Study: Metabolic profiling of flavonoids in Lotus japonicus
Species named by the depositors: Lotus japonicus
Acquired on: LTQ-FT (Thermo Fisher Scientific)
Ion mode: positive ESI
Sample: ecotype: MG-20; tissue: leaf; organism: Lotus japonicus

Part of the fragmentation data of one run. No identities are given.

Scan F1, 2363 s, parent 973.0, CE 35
      mass     height
=====================
     648.9        375
     888.3        739
     889.2        518
     904.2        478
     907.7        407
     918.8        538
     931.8        627
     947.9        338
     952.8        477
     954.4        771
     955.1       1000
     956.3        769
     958.9        633
     959.6        382

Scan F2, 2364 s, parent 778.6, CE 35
      mass     height
=====================
     645.4        111
     648.4        163
     657.5        196
     711.1        198
     740.7        179
     742.1        109
     742.9        165
     743.5        202
     753.5        187
     755.3        117
     756.8        307
     762.1        173
     763.7        275
     765.8       1000

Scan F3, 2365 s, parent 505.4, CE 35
      mass     height
=====================
     255.2        179
     256.2        375
     271.2       1000
     389.0        682
     438.1        170
     445.2        571
     459.1        834
     460.2        254
     461.2        115
     476.4        125
     486.2        196
     487.2        517
     488.3        153
     495.2        193

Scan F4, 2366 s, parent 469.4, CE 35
      mass     height
=====================
     235.3        619
     288.2        165
     305.0        420
     306.0       1000
     307.1        119
     352.1        123
     353.0        243
     381.3        145
     425.0        245
     427.0        180
     450.2        255
     451.2        301
     452.0        144
     453.1        130

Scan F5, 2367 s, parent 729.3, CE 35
      mass     height
=====================
     339.2        405
     466.4        265
     540.2        405
     572.1        943
     573.3        386
     598.3        417
     669.1        270
     690.3        287
     697.1       1000
     698.1        520
     709.4        327
     710.4        350
     711.2        306
     712.3        493

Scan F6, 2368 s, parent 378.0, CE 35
      mass     height
=====================
     308.0         57
     309.3        311
     310.0       1000
     310.9        143

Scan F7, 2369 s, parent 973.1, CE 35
      mass     height
=====================
     648.5        331
     806.6        458
     904.5        394
     907.9        543
     930.9        574
     931.9       1000
     942.1        512
     949.4        543
     950.4        364
     953.4        298
     954.5        981
     955.2        624
     956.5        489
     959.0        397

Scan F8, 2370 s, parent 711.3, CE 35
      mass     height
=====================
     267.2        403
     285.2        216
     341.2        129
     359.2        283
     373.5         91
     425.2        124
     481.2        108
     499.2        783
     500.3        107
     517.1       1000
     518.2        165
     535.3        150
     691.2        101
     693.3         91

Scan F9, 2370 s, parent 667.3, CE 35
      mass     height
=====================
     452.3        142
     478.1         69
     496.0         76
     510.1        280
     511.2         60
     617.2         90
     635.2       1000
     636.2        302

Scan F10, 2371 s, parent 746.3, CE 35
      mass     height
=====================
     517.2         49
     535.1        199
     693.1         42
     711.1       1000

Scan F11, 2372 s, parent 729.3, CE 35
      mass     height
=====================
     540.1        412
     541.1        183
     552.7         56
     572.1       1000
     573.1        241
     637.1        232
     638.2        138
     669.1        191
     670.2         92
     693.0         50
     696.0         63
     697.1        762
     698.1        355
     711.1         69

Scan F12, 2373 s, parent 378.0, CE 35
      mass     height
=====================
     307.9         53
     309.2        272
     310.0       1000
     311.0        134

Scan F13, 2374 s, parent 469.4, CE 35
      mass     height
=====================
     185.0        294
     235.2       1000
     306.1        291
     309.0        417
     353.4        375
     378.9        209
     379.9        396
     425.1        266
     426.3        268
     450.3        246
     451.1        243
     452.2        568
     454.0        326
     458.9        273

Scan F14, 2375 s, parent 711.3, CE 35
      mass     height
=====================
     267.2        401
     285.2        204
     341.3         91
     359.2        203
     425.3        160
     443.3         84
     481.1        104
     499.2        775
     500.2        114
     517.2       1000
     518.3        181
     535.1        104
     691.2        407
     692.1        158

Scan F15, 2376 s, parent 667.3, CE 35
      mass     height
=====================
     452.2        145
     453.3         42
     478.2         62
     496.0         72
     510.1        293
     511.1         80
     617.2         90
     635.2       1000
     636.3        298

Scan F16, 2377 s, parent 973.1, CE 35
      mass     height
=====================
     683.9        227
     806.5        339
     904.5        404
     908.2        418
     918.8        280
     930.6        305
     931.7        376
     942.1        432
     942.9        270
     949.4        271
     952.5        339
     953.5        287
     954.6       1000
     956.8        556

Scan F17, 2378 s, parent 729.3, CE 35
      mass     height
=====================
     540.2        473
     541.1        163
     552.8        121
     572.0       1000
     573.1        202
     637.1        194
     638.1        112
     669.2        206
     696.6        250
     697.2        704
     698.1        237
     708.6         90
     710.7        124
     711.5         77

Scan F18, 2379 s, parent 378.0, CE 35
      mass     height
=====================
     308.1         62
     309.3        237
     310.0       1000
     311.0        125

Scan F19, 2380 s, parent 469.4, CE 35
      mass     height
=====================
     235.3       1000
     309.1        268
     315.2        243
     354.0        247
     381.4        292
     422.7        313
     424.4        485
     425.2        260
     429.0        266
     438.9        238
     450.0        443
     451.1        558
     452.2        510
     453.2        288

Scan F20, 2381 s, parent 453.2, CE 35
      mass     height
=====================
     167.1         54
     273.1         74
     291.1       1000
     292.2         76

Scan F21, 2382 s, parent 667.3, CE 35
      mass     height
=====================
     452.3        131
     453.3         41
     478.1         65
     496.0         73
     510.2        305
     511.2         93
     617.2         91
     635.2       1000
     636.2        297

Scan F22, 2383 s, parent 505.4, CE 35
      mass     height
=====================
     271.3       1000
     389.0        109
     424.2         80
     438.0         77
     458.1         99
     459.0        312
     460.2         74
     461.4         78
     462.7        111
     469.1        123
     486.3        346
     487.2        283
     488.4        142
     495.4        141

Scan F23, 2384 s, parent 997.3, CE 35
      mass     height
=====================
     385.2        162
     403.1        181
     565.2       1000
     566.2        180

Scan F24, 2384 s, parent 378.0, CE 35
      mass     height
=====================
     308.0         43
     309.1        215
     309.9       1000
     310.9        129

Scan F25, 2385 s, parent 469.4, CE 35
      mass     height
=====================
     235.2       1000
     387.1        147
     422.3        161
     423.0        164
     424.1        151
     425.1        251
     427.0        264
     440.5        146
     445.3        261
     447.4        159
     448.9        172
     450.2        307
     451.1        333
     452.3        304

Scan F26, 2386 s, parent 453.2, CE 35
      mass     height
=====================
     167.1         56
     273.1         73
     291.1       1000
     292.2         69

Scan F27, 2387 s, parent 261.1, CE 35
      mass     height
=====================
      98.0        663
      99.0         85
     204.1         62
     214.0         70
     215.2         89
     218.7        249
     219.9         62
     221.1        116
     232.6         56
     236.9         43
     242.2        178
     243.2         92
     244.3        164
     261.1       1000

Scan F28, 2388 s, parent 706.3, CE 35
      mass     height
=====================
     424.1         45
     441.9         74
     457.2         70
     489.4         66
     543.2        138
     544.2         43
     619.2         49
     632.4         48
     661.2       1000
     662.2        311
     663.2         84

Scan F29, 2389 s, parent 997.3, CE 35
      mass     height
=====================
     385.1        158
     403.1        216
     565.1       1000
     566.1        182

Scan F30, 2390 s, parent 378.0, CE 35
      mass     height
=====================
     308.0         48
     309.2        245
     310.0       1000
     311.0        149

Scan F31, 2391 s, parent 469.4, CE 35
      mass     height
=====================
     235.3       1000
     297.0        202
     382.2        202
     425.1        326
     431.9        146
     433.0        224
     438.9        188
     445.1        195
     445.8        160
     450.2        336
     451.1        495
     452.3        416
     453.2        195
     459.2        177

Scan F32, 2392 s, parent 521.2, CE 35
      mass     height
=====================
     297.3        310
     315.0        152
     339.1        339
     381.1        202
     445.8        145
     446.7        130
     467.0        158
     484.9       1000
     489.1        213
     501.3        121
     502.4        263
     503.0        623
     504.1         69
     511.3         69

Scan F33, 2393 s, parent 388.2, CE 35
      mass     height
=====================
     127.1        105
     189.1         70
     213.2        213
     214.3         50
     230.9        571
     232.0         63
     248.2         79
     249.0        274
     266.1         68
     317.0        119
     335.0       1000
     336.0        159
     352.9        245
     371.2        290

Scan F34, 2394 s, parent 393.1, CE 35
      mass     height
=====================
     307.2         62
     349.1       1000
     350.2        179

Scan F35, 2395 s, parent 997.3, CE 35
      mass     height
=====================
     385.1        218
     403.1        261
     565.1       1000
     566.2        168
     810.6         48
     811.4         42

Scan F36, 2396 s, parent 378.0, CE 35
      mass     height
=====================
     308.0         56
     309.2        239
     310.0       1000
     311.0        123

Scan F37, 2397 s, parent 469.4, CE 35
      mass     height
=====================
     235.3       1000
     353.0        238
     381.1        274
     407.3        267
     409.1        339
     412.7        202
     424.2        448
     425.2        290
     426.6        240
     433.0        463
     445.8        230
     450.3        709
     451.2        444
     453.3        300

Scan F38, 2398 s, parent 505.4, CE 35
      mass     height
=====================
     177.2        229
     271.2       1000
     390.2        154
     412.2        137
     424.1        119
     459.1        654
     460.2        207
     461.3        122
     462.4        115
     468.0        114
     469.2        138
     486.2        383
     487.1        518
     488.1        132

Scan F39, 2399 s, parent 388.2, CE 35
      mass     height
=====================
     127.0        101
     189.0         62
     213.0        288
     214.1         41
     231.0        571
     232.0         43
     248.1         98
     249.0        195
     266.0         66
     317.2         74
     335.0       1000
     336.1        144
     352.8        206
     371.1        177

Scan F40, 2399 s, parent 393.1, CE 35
      mass     height
=====================
     271.2         44
     307.2         66
     349.1       1000
     350.1        156

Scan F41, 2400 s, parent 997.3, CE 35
      mass     height
=====================
     385.2        218
     403.2        267
     565.2       1000
     566.2        179
     810.3         50
     811.1        121

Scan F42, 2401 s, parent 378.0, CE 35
      mass     height
=====================
     308.0         52
     309.2        209
     310.0       1000
     310.9        132

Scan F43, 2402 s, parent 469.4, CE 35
      mass     height
=====================
     235.2       1000
     306.3        183
     381.2        188
     382.3        173
     409.1        210
     422.0        203
     423.1        182
     425.1        322
     427.0        176
     433.1        398
     450.2        485
     451.1        451
     452.1        451
     454.2        218

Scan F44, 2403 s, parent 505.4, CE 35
      mass     height
=====================
     271.2       1000
     431.6        162
     444.7        131
     457.8        115
     459.1        788
     460.3        378
     461.2        133
     462.8        135
     464.0        120
     485.0        132
     486.0        223
     487.1        535
     488.2        293
     490.8        126

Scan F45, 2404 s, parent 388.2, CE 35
      mass     height
=====================
     127.1        105
     189.1        108
     213.1        257
     231.0        675
     248.2        101
     249.0        291
     266.1         66
     317.2        101
     335.0       1000
     336.1        169
     352.9        219
     367.4         98
     371.1        722
     372.1         68

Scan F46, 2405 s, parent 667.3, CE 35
      mass     height
=====================
     452.3        107
     478.1         49
     510.2       1000
     511.3        242
     562.7         73
     617.2         80
     631.1        104
     635.2        398
     636.2        155
     649.2         40

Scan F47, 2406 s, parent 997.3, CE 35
      mass     height
=====================
     385.2        208
     403.1        332
     404.1         45
     565.2       1000
     566.1        175

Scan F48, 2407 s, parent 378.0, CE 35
      mass     height
=====================
     307.9         47
     309.0        156
     309.9       1000
     310.9        133

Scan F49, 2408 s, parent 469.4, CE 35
      mass     height
=====================
     235.2       1000
     301.1        142
     382.6        141
     423.1        164
     425.2        219
     426.1        132
     427.9        159
     444.2        134
     449.7        318
     450.5        245
     451.1        343
     452.1        238
     454.3        187
     458.9        318

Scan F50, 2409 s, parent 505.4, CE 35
      mass     height
=====================
     195.3        102
     271.3       1000
     389.1         56
     423.3         42
     457.2         50
     458.1         59
     459.2        254
     460.2         82
     461.3         48
     462.8         82
     476.8         48
     486.1         99
     487.1        215
     488.1        143

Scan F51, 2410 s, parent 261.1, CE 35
      mass     height
=====================
      98.1        590
     118.1         40
     144.2         53
     204.4        105
     215.1         93
     217.5         41
     218.9        125
     219.8         62
     231.3         42
     239.2         61
     242.1        191
     243.2        140
     244.3        102
     261.2       1000

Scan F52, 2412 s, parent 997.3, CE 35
      mass     height
=====================
     385.2        211
     403.1        281
     404.2         44
     565.2       1000
     566.2        134

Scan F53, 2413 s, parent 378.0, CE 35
      mass     height
=====================
     308.0         50
     309.2        276
     310.0       1000
     311.1        114

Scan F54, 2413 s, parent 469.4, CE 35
      mass     height
=====================
     235.2       1000
     424.0        281
     425.1        331
     426.3        310
     427.1        198
     438.2        213
     444.1        352
     445.0        281
     448.0        195
     450.2        254
     451.2        441
     452.2        313
     454.3        199
     460.0        189

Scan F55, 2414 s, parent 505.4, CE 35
      mass     height
=====================
     177.0         81
     271.3       1000
     342.9         75
     438.1         90
     458.0         93
     459.1        389
     460.1        112
     461.2        127
     462.1         73
     469.0        127
     486.0        113
     487.0        299
     488.0        270
     495.0        168

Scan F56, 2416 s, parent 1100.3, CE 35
      mass     height
=====================
     339.1         60
     485.4        146
     486.3         45
     607.3         77
     647.3        257
     665.3       1000
     891.4         80
     892.4         42
     970.5         66
    1043.5        171
    1055.3         71
    1083.6        254

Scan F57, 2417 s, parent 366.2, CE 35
      mass     height
=====================
     209.1         93
     231.0        109
     248.2         47
     249.1        192
     269.1        264
     295.1        503
     296.1         91
     313.0       1000
     314.0        139
     330.9        816
     332.1         89

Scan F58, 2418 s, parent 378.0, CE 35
      mass     height
=====================
     308.0         58
     309.1        205
     309.9       1000
     311.0        134

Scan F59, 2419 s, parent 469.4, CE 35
      mass     height
=====================
     235.2        660
     309.0        305
     406.7        210
     423.0        347
     425.3        456
     439.2        225
     444.3       1000
     445.3        303
     450.1        387
     451.0        639
     452.1        561
     453.0        385
     453.8        243
     458.9        303

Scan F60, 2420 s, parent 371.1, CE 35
      mass     height
=====================
     285.3         62
     327.2       1000
     328.2        119

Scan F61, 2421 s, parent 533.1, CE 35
      mass     height
=====================
     285.1       1000
     286.2        147

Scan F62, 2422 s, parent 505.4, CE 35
      mass     height
=====================
     257.0       1000
     258.0         91
     271.3        926
     355.3         97
     384.9        445
     414.5         83
     447.0         78
     459.2        349
     460.1        198
     461.1        117
     486.2        241
     487.1        286
     488.1        200
     489.3         84

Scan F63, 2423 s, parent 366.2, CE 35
      mass     height
=====================
     209.2         97
     230.9        127
     248.2         57
     249.0        179
     266.2         42
     269.1        268
     295.1        493
     296.1         79
     313.0       1000
     314.1        136
     330.9        881
     332.0         91

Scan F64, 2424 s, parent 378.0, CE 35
      mass     height
=====================
     308.1         51
     309.2        235
     310.0       1000
     311.0        114

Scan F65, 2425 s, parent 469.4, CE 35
      mass     height
=====================
     235.2       1000
     308.9        709
     383.0        330
     387.3        411
     423.2        489
     424.2        466
     425.2        484
     433.0        357
     438.1        569
     444.4        627
     449.8        301
     450.7        391
     452.2        684
     453.4        323

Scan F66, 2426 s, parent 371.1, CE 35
      mass     height
=====================
     285.1         45
     327.1       1000
     328.2        119

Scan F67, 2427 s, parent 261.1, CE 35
      mass     height
=====================
      98.2        905
     140.2         81
     186.2         70
     204.5         86
     215.1         83
     218.9        234
     220.0         67
     221.0        164
     239.5        109
     240.5         93
     242.1        281
     243.2         98
     244.1        174
     261.2       1000

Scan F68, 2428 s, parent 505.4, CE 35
      mass     height
=====================
     257.1       1000
     258.1        146
     271.2        261
     385.0        256
     419.0         58
     459.3         57

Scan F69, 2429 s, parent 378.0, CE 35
      mass     height
=====================
     308.0         51
     309.2        229
     310.0       1000
     311.0        107

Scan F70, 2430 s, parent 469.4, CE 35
      mass     height
=====================
     235.2        549
     291.2        703
     297.2        440
     422.4        471
     425.2        636
     427.1        749
     428.8        517
     438.1        433
     440.6        477
     444.0        523
     450.3        513
     451.3       1000
     452.2        901
     453.0        426

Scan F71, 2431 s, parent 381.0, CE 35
      mass     height
=====================
     312.0       1000
     313.0        131
     313.9         94

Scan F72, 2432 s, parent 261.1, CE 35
      mass     height
=====================
      98.1        752
     140.1         63
     162.3         71
     204.3        136
     215.1         80
     217.1         80
     218.8        238
     219.9        159
     221.1         94
     239.7        251
     242.2        291
     243.0        114
     244.1         82
     261.2       1000

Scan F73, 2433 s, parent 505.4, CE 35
      mass     height
=====================
     257.1       1000
     258.1        114
     271.3        251
     343.2         46
     385.0        235
     419.1         84
     447.3         41
     459.2        173
     460.2         68
     462.6         44
     485.9        103
     487.1         91
     488.2         54

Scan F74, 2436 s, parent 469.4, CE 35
      mass     height
=====================
     235.2        907
     291.2       1000
     297.2        363
     382.0        396
     422.3        310
     425.0        667
     427.1        546
     444.4        589
     449.3        340
     450.4        479
     451.2        345
     452.1        637
     453.1        310
     460.6        386

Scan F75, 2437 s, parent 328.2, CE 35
      mass     height
=====================
     133.0         45
     177.1         42
     250.9         74
     283.1       1000
     284.2        111

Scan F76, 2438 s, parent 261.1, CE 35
      mass     height
=====================
      98.1        804
     126.0        106
     140.2        116
     186.1        115
     204.2        157
     215.0         89
     218.0         81
     219.0        221
     220.1         93
     239.3         95
     242.1        237
     243.1        145
     244.1        159
     261.1       1000

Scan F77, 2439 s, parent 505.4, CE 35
      mass     height
=====================
     257.2        248
     271.2       1000
     384.9        102
     438.1         53
     458.2         61
     459.2        197
     460.1        107
     461.2         62
     467.1         62
     478.0         59
     486.1         84
     487.1        253
     488.1         72
     495.1         66

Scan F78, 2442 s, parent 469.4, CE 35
      mass     height
=====================
     235.2       1000
     291.2        627
     315.1        280
     339.0        175
     381.4        199
     423.3        251
     425.2        269
     427.5        257
     439.0        195
     444.1        188
     444.7        230
     450.1        412
     451.3        407
     452.2        508

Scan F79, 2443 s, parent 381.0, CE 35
      mass     height
=====================
     311.9       1000
     312.9        139
     314.0         95

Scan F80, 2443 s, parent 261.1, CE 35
      mass     height
=====================
      98.1        750
     140.0         82
     186.1         80
     204.2        106
     205.0         68
     215.2         87
     218.2         60
     218.9        148
     220.0        113
     221.1         87
     242.1        257
     243.3        151
     244.2         63
     261.2       1000

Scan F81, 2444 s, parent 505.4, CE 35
      mass     height
=====================
     257.1        176
     271.3       1000
     355.1        149
     415.0        204
     424.1        185
     426.4        161
     438.1        151
     458.3        163
     459.2        620
     469.1        235
     486.2        416
     487.0        543
     488.1        291
     494.9        213

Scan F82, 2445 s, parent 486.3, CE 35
      mass     height
=====================
     145.0         49
     163.0        128
     293.0         81
     303.0         67
     320.2         99
     320.8        705
     338.8       1000
     444.0        153
     468.7        133

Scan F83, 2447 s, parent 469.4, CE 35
      mass     height
=====================
     184.1        534
     235.2        707
     291.3        234
     321.0        343
     339.0        584
     424.1        302
     427.2        330
     438.2       1000
     444.3        387
     450.3        405
     451.0        431
     452.0        560
     453.1        311
     459.2        365

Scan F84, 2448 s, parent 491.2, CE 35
      mass     height
=====================
     315.2       1000
     316.2        148

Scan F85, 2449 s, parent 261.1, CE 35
      mass     height
=====================
      98.0        931
     140.0        113
     162.2        117
     186.0         78
     204.3        168
     215.0        151
     219.0        367
     219.8         73
     220.9         96
     240.6        132
     242.2        343
     243.1        237
     244.1        195
     261.3       1000

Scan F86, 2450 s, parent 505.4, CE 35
      mass     height
=====================
     235.6        184
     257.1         91
     271.3       1000
     308.9        129
     438.2        109
     438.9        110
     459.2        546
     460.2        212
     461.0        101
     467.9        165
     469.1        102
     486.0        311
     487.2        248
     488.3        168

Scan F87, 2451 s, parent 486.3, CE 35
      mass     height
=====================
     163.0        151
     293.0         75
     302.9         74
     320.8        885
     338.8       1000
     444.0        106
     468.7        135

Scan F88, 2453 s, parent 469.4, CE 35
      mass     height
=====================
     184.0        566
     235.2        788
     320.9        435
     338.9        759
     424.4        228
     425.2        243
     426.4        244
     427.2        361
     429.2        216
     438.1       1000
     444.3        330
     450.3        572
     451.3        322
     459.1        224

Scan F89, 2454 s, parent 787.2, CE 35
      mass     height
=====================
     287.2         84
     339.1        103
     624.9       1000

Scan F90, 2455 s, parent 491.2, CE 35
      mass     height
=====================
     315.1       1000
     316.2        132

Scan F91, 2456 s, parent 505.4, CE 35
      mass     height
=====================
     257.1        200
     271.2       1000
     329.3         73
     417.3         64
     438.2         63
     456.1         61
     459.1        442
     460.1         76
     463.4         79
     469.0         58
     486.2        134
     487.2        106
     488.3         90
     495.5         66
